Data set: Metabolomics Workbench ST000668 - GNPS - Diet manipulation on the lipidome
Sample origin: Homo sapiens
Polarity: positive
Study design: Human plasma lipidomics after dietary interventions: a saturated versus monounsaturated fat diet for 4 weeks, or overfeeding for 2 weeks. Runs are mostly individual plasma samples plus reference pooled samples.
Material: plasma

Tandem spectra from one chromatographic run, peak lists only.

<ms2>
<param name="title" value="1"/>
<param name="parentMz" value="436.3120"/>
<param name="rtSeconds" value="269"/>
<Mz>149.0224 167.0328 279.1580 327.0765 338.3395 344.3475 383.3289 383.3976 391.2819 394.2961</Mz>
<abundance>1000 200 126 56 90 554 386 626 691 183</abundance>
</ms2>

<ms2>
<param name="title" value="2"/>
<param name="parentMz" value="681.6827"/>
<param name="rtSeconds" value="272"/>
<Mz>184.0727 344.3494 673.5255 681.6812</Mz>
<abundance>144 1000 470 237</abundance>
</ms2>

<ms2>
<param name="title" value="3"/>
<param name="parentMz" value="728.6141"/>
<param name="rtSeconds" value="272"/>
<Mz>149.0224 167.0336 279.1574 344.3495 391.2825 673.5250 681.6808</Mz>
<abundance>186 62 55 1000 496 229 259</abundance>
</ms2>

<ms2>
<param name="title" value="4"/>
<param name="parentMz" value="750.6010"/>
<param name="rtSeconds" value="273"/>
<Mz>344.3487 391.2828 413.2657 673.5241 681.6811 750.5972</Mz>
<abundance>137 199 1000 68 59 125</abundance>
</ms2>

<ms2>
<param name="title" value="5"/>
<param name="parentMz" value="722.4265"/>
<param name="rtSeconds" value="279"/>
<Mz>102.1282 147.0195 165.0309 361.0953 417.1587 473.2205 621.3089 722.4288</Mz>
<abundance>146 12 16 28 303 138 96 1000</abundance>
</ms2>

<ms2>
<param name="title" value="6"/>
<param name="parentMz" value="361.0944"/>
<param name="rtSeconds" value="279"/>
<Mz>303.3031 321.3143 338.3409</Mz>
<abundance>63 129 1000</abundance>
</ms2>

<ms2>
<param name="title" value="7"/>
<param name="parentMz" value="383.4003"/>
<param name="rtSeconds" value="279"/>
<Mz>303.3036 321.3142 338.3398 360.3227 361.3265 383.3996</Mz>
<abundance>77 131 1000 745 405 118</abundance>
</ms2>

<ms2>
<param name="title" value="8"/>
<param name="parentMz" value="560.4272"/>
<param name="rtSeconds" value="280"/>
<Mz>147.1177 223.0495 228.9993 241.0596 279.1167 305.1280 321.3116 335.1763 338.3417 360.3246 361.0954 361.1918 361.3243 383.3281 383.3972 417.1595 417.2542 473.3159 560.4282</Mz>
<abundance>43 50 52 40 88 82 40 83 376 328 115 224 111 83 46 1000 149 298 51</abundance>
</ms2>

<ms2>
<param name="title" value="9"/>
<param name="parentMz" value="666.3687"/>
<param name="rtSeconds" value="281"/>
<Mz>509.1828 565.2457 621.3088 643.2902 666.3655</Mz>
<abundance>81 55 801 558 1000</abundance>
</ms2>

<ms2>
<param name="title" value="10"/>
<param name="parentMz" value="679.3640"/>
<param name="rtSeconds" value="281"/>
<Mz>59.0629 303.3044 321.3154 338.3418 509.1859 565.2510 621.3076 643.2906 666.3666 675.5378 675.6746 679.3622</Mz>
<abundance>128 15 28 245 18 10 138 24 107 19 89 1000</abundance>
</ms2>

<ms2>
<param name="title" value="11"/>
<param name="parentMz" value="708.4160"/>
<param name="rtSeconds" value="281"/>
<Mz>88.1134 338.3416 360.3235 621.3110 666.3644 675.6745 679.3611 708.4133</Mz>
<abundance>187 15 69 25 18 17 286 1000</abundance>
</ms2>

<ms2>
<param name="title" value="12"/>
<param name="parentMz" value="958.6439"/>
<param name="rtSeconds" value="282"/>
<Mz>509.1839 565.2463 621.3072 958.6407</Mz>
<abundance>99 131 1000 719</abundance>
</ms2>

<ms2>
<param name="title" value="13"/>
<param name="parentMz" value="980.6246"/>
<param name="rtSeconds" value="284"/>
<Mz>621.3077 643.2908 958.6390 980.6236</Mz>
<abundance>159 1000 70 332</abundance>
</ms2>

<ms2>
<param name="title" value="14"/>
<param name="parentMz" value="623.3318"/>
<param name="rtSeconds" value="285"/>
<Mz>215.1427 223.0514 224.0551 225.0564 241.0618 271.2059 272.2092 273.2124 279.1144 280.1178 281.1208 335.1767 336.1804 337.1834 397.0588 434.1574 435.1580 453.1223 454.1246 455.1281 509.1850 510.1876 511.1915 565.2476 566.2508 567.2537 569.2399</Mz>
<abundance>52 243 101 54 40 91 95 59 163 115 69 107 119 95 46 43 43 197 159 220 634 468 1000 897 195 844 53</abundance>
</ms2>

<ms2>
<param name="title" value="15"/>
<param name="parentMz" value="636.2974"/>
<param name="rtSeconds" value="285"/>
<Mz>454.1269 455.1278 510.1874 511.1898 566.2529 567.2537 623.3159</Mz>
<abundance>51 60 117 228 41 163 1000</abundance>
</ms2>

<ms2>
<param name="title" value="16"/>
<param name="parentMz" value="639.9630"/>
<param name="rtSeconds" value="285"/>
<Mz>454.1270 509.1853 510.1895 511.1923 566.2517 567.2548 622.3140 623.3162</Mz>
<abundance>50 44 194 171 115 160 512 1000</abundance>
</ms2>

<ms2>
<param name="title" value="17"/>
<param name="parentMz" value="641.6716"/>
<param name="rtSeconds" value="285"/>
<Mz>454.1265 455.1290 510.1887 511.1914 512.1939 567.2535 568.2565 622.3129 623.3171 624.3201</Mz>
<abundance>41 45 89 163 109 81 108 88 243 1000</abundance>
</ms2>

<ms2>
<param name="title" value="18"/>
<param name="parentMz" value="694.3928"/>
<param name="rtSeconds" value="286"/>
<Mz>511.1913 512.1948 567.2545 568.2559 623.3140 624.3187 641.3442 694.3977</Mz>
<abundance>109 149 50 137 71 1000 117 124</abundance>
</ms2>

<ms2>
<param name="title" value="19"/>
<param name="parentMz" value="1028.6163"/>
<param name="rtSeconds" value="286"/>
<Mz>565.2469 621.3104 624.3190 638.3362 694.4012 1028.6129</Mz>
<abundance>64 1000 219 389 66 97</abundance>
</ms2>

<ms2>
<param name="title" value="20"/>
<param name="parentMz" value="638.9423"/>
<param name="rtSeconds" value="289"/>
<Mz>223.0517 271.2054 279.1145 335.1771 336.1808 453.1222 454.1262 509.1844 510.1879 565.2474 566.2504 621.3081 622.3113</Mz>
<abundance>73 47 76 81 61 109 88 355 385 188 362 515 1000</abundance>
</ms2>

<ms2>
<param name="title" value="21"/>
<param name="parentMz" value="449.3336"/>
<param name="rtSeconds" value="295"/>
<Mz>59.0623 149.0221 167.0331 209.0770 275.1663 279.1657 391.2806 419.3176 436.3410</Mz>
<abundance>1000 308 157 96 92 148 296 181 402</abundance>
</ms2>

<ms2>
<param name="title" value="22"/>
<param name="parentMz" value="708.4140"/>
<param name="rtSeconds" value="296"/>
<Mz>88.1135 679.3630 708.4142</Mz>
<abundance>158 388 1000</abundance>
</ms2>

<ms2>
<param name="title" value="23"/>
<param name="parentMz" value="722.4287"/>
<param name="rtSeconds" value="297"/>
<Mz>102.1282 184.0725 465.3443 621.3076 679.3615 708.4130 719.2745 719.5635 722.4270</Mz>
<abundance>219 150 62 74 110 1000 41 378 994</abundance>
</ms2>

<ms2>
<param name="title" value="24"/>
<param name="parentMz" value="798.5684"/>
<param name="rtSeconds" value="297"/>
<Mz>184.0726 391.2838 621.3089 679.3584 708.4114 719.5663 722.4279 780.5511 798.5626</Mz>
<abundance>317 87 89 56 586 181 1000 634 762</abundance>
</ms2>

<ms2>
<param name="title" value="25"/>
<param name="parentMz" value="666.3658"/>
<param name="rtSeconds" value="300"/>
<Mz>509.1831 565.2463 621.3091 643.2903 666.3668</Mz>
<abundance>66 50 700 189 1000</abundance>
</ms2>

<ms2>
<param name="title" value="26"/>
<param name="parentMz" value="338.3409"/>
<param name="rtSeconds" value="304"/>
<Mz>121.0290 129.0692 149.0225 177.0110 177.0418 191.0697 195.0161 195.0520 209.0852 219.0531 219.0867 237.0644 237.0944 237.1835 279.0949 279.1742 338.3408</Mz>
<abundance>94 48 1000 85 326 88 497 321 123 477 126 49 98 98 777 107 903</abundance>
</ms2>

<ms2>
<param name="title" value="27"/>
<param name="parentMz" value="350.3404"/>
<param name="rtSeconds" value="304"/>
<Mz>69.0714 149.0222 154.0763 177.0402 191.0713 195.0161 195.0484 205.0814 209.0790 219.0570 219.0907 237.0303 237.1031 279.0901 279.1076 279.1587 279.2055 321.3135 338.2342 338.2848 338.3069 338.3395 338.3540 350.3421</Mz>
<abundance>46 669 68 306 209 373 337 177 199 1000 285 85 42 889 138 207 46 246 51 101 152 719 126 805</abundance>
</ms2>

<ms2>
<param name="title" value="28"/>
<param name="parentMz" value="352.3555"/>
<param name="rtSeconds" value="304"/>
<Mz>57.0727 149.0204 149.1316 156.1522 177.0085 177.0442 191.0644 195.0161 195.0525 195.0677 219.0540 219.0679 237.0713 279.0923 338.3404 338.3605 350.3400 352.3551</Mz>
<abundance>75 583 48 66 79 97 55 111 129 55 298 39 143 947 541 122 604 1000</abundance>
</ms2>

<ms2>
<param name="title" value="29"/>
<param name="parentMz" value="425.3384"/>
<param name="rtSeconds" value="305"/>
<Mz>149.0225 167.0331 191.0670 209.0788 279.1607 301.1408 352.3566 391.2828 413.2647 425.3384</Mz>
<abundance>559 102 56 57 94 62 92 250 1000 109</abundance>
</ms2>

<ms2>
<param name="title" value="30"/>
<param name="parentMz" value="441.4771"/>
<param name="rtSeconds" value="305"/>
<Mz>149.0223 167.0336 191.0696 209.0807 279.1600 301.1437 352.3594 391.2838 413.2655 425.3315</Mz>
<abundance>378 101 69 111 117 138 71 317 1000 86</abundance>
</ms2>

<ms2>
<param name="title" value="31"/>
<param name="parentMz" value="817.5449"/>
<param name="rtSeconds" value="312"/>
<Mz>163.1111 174.1480 217.1576 219.1726 299.2234 325.3098 327.2524 346.1749 353.3599 449.3366 458.4191 488.3909 564.3432 632.3335 688.3939 744.4501 757.5305 782.5110 817.5451</Mz>
<abundance>48 90 73 377 45 141 427 79 78 87 1000 170 174 90 144 52 49 49 490</abundance>
</ms2>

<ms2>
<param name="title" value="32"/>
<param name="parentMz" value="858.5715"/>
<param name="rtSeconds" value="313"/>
<Mz>59.0628 184.0717 217.1591 219.1734 236.2370 264.2684 325.3076 327.2524 346.1753 458.4167 474.4640 488.3924 492.4750 510.4867 564.3402 576.2778 632.3255 688.3967 731.4904 744.4539 757.5339 759.5704 774.5099 782.4987 816.5792 817.5477 834.5966 858.5739</Mz>
<abundance>181 64 60 159 149 146 68 185 47 473 89 100 632 123 204 51 186 171 60 88 74 60 163 85 575 591 975 1000</abundance>
</ms2>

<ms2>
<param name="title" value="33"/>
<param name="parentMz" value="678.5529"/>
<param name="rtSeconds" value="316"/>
<Mz>184.0724 185.0757 186.0772 187.0802 678.5502</Mz>
<abundance>255 105 93 13 1000</abundance>
</ms2>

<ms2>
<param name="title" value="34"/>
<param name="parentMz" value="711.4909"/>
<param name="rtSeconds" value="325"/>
<Mz>59.0627 621.3430 653.4379 670.4633 711.4917</Mz>
<abundance>67 57 561 242 1000</abundance>
</ms2>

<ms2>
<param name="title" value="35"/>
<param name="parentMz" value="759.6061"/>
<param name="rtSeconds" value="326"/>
<Mz>184.0720 653.4374 670.4658 701.5542 711.4906</Mz>
<abundance>183 184 72 336 1000</abundance>
</ms2>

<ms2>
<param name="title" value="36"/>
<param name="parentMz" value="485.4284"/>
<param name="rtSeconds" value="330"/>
<Mz>59.0619 449.3445 449.3691 469.3285 469.3647</Mz>
<abundance>83 188 40 310 1000</abundance>
</ms2>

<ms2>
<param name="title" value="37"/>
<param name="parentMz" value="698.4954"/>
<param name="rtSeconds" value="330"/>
<Mz>119.0850 184.0728 469.3653 653.4415 689.5584 698.5013</Mz>
<abundance>112 499 160 131 1000 632</abundance>
</ms2>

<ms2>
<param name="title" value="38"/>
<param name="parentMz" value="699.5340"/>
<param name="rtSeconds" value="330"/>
<Mz>119.0851 184.0726 469.3647 515.4623 516.4738 519.3676 639.4508 640.4678 653.4392 654.4402 689.5559 699.5286</Mz>
<abundance>84 93 130 55 60 38 80 155 269 117 727 1000</abundance>
</ms2>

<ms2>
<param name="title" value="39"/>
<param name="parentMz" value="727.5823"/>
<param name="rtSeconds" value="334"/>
<Mz>184.0726 540.4727 664.4662 668.4398 723.5411 727.5741</Mz>
<abundance>400 194 270 36 801 1000</abundance>
</ms2>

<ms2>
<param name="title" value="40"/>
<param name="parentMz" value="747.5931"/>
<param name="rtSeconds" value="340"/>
<Mz>184.0732 478.3887 689.5579 721.5800 747.6017</Mz>
<abundance>305 48 61 1000 197</abundance>
</ms2>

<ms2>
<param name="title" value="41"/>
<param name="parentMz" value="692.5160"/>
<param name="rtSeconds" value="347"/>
<Mz>184.0732 627.5338 689.5579 692.5199</Mz>
<abundance>539 116 1000 175</abundance>
</ms2>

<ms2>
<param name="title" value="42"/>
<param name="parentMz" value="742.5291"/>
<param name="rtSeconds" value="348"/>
<Mz>184.0727 689.5568 692.5228 715.5745 727.5734</Mz>
<abundance>637 323 89 512 1000</abundance>
</ms2>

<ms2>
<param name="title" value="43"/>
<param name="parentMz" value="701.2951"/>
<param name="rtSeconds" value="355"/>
<Mz>125.0042 155.1386 184.0726 327.2517 355.2830 516.4237</Mz>
<abundance>46 61 526 661 1000 358</abundance>
</ms2>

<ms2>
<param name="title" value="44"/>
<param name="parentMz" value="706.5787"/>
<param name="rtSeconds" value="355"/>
<Mz>184.0729 185.0753 186.0767 703.5711 706.5836</Mz>
<abundance>1000 78 64 106 680</abundance>
</ms2>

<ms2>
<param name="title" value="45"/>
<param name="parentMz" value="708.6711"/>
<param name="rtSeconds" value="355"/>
<Mz>184.0727 185.0755 186.0770 703.5759 706.5821</Mz>
<abundance>456 146 130 69 1000</abundance>
</ms2>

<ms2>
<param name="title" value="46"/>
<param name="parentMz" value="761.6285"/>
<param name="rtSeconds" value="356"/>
<Mz>184.0729 542.4897 666.4822 703.5742 706.5805 718.5347 725.5560 761.6238</Mz>
<abundance>189 255 362 582 117 43 1000 101</abundance>
</ms2>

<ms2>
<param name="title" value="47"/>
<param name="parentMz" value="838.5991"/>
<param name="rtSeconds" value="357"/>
<Mz>184.0728 780.5507 804.5481 806.5679 838.6058</Mz>
<abundance>248 492 60 1000 86</abundance>
</ms2>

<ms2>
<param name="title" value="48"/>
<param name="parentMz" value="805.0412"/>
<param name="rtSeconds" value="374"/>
<Mz>184.0725 556.5029 621.4824 622.4866 680.4983 732.5516 739.5267 739.5634 745.4775 746.4765 782.5647</Mz>
<abundance>252 43 68 66 80 1000 245 229 58 56 47</abundance>
</ms2>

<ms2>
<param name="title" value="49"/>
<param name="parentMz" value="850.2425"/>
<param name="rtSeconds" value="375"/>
<Mz>184.0726 355.0674 371.1017 556.5098 621.4826 622.4846 680.4954 732.5527 739.5473 745.4775 746.4762 782.5646 804.5523 805.5513 805.6195 806.5651 807.5700 828.5494 850.2459</Mz>
<abundance>235 61 68 42 142 107 57 875 435 105 168 91 630 1000 389 503 50 97 188</abundance>
</ms2>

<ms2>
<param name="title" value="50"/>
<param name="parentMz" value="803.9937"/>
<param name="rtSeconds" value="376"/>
<Mz>184.0717 579.5330 580.5344 581.5377 621.4813 623.4999 745.4728 764.5339 770.5648 782.5626 783.5684 784.5698</Mz>
<abundance>527 112 65 326 92 92 94 182 1000 415 323 105</abundance>
</ms2>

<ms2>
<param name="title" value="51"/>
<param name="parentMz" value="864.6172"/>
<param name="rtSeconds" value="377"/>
<Mz>184.0719 645.4833 769.4741 806.5660 809.5800 828.5485 864.6177</Mz>
<abundance>126 182 183 868 245 1000 163</abundance>
</ms2>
